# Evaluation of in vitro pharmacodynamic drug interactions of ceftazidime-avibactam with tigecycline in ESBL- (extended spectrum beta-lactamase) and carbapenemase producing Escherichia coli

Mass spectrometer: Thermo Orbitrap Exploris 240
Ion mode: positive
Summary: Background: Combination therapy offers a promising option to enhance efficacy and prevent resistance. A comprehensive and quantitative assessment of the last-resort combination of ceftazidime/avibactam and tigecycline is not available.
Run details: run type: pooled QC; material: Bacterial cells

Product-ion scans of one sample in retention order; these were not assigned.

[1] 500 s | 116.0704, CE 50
strong (>30%): 70.0650
medium (5-30%): 116.0704

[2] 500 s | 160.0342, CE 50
strong (>30%): 160.0343
medium (5-30%): 41.9352 54.0227 63.9345 105.1101

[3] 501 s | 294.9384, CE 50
strong (>30%): 90.9765 228.4043 228.4368
medium (5-30%): 66.2799 76.3292 92.6862 120.0814 136.0753 157.5474 200.4250 214.6160

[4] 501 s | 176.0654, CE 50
strong (>30%): 41.2900 46.0587 59.2528 71.6939 171.0355 173.6882 176.0654

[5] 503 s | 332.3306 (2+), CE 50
strong (>30%): 80.9477 91.0542 228.4174
medium (5-30%): 146.6322 160.2364 223.7999 240.2681 246.3588 332.3320 411.4206 630.1013

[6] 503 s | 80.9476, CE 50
strong (>30%): 80.9477
weak (<5%): 45.2506 71.3457

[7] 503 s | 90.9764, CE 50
strong (>30%): 46.9868 90.9769

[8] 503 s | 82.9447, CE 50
strong (>30%): 82.9447
weak (<5%): 42.0338 46.0182 54.9743

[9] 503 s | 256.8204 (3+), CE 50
strong (>30%): 80.9476 82.9448 228.4177
medium (5-30%): 98.0598 98.0964
weak (<5%): 94.9076 395.5526 509.6552 629.3219

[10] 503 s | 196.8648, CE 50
strong (>30%): 80.9477
medium (5-30%): 70.0552 84.0445 98.0598

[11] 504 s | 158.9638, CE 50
strong (>30%): 90.9764
medium (5-30%): 61.4743 65.2104 71.2229 79.0357 81.9131 100.3530 108.7730

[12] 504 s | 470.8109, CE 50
strong (>30%): 80.9474 82.9449 228.3999 228.4322
medium (5-30%): 56.9232 57.6238 72.2323 96.4567 104.7442 201.7312

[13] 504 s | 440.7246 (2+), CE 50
strong (>30%): 198.8622 228.4271 228.4888
medium (5-30%): 109.8200 131.1102 228.3688

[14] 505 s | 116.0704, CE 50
strong (>30%): 70.0650
medium (5-30%): 116.0704

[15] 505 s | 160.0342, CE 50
strong (>30%): 160.0342
medium (5-30%): 65.7755 67.8614 68.7567 76.0490 76.9826 145.6171

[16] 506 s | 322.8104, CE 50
strong (>30%): 80.9478 228.3999 228.4324
medium (5-30%): 51.2964 63.0829 73.1367 73.7090 174.4798 207.6922 300.3719 309.4543

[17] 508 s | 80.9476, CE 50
strong (>30%): 80.9476
weak (<5%): 54.0337 54.1178 64.2141 68.9380

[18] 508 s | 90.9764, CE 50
strong (>30%): 46.9869 48.1609 51.4768 51.7100 56.9604

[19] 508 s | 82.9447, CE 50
strong (>30%): 82.9448
medium (5-30%): 42.0338
weak (<5%): 56.0718 66.9954

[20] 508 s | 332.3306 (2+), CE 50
strong (>30%): 91.0541 332.3310
medium (5-30%): 228.4023 228.4347 240.2688

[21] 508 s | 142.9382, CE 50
strong (>30%): 44.9616 86.0968 95.1663 105.6553 106.3961 112.6776

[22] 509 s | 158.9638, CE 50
strong (>30%): 90.9766
medium (5-30%): 40.4437 42.9974 44.3029 47.7757 58.1755 66.5809 109.5349 119.3785 130.3212 130.4407

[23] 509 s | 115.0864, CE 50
strong (>30%): 70.0650
medium (5-30%): 115.0864

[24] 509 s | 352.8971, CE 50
strong (>30%): 80.9474 90.9762 240.2110

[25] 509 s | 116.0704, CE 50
strong (>30%): 70.0650
medium (5-30%): 116.0705

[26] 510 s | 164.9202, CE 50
strong (>30%): 91.0544 95.0491 119.0491 123.0437 164.9205

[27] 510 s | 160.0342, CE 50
strong (>30%): 44.8832 49.8263 70.7822 160.0348

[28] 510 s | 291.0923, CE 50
strong (>30%): 176.0654 178.0585
medium (5-30%): 98.0964 132.0533 154.0832 164.9204
weak (<5%): 178.0088

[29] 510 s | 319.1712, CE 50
strong (>30%): 62.9820 319.1725
medium (5-30%): 213.0269 303.2776 314.3101

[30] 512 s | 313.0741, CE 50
strong (>30%): 62.9817 232.0783 313.0749
medium (5-30%): 147.9730 165.0995 176.0651
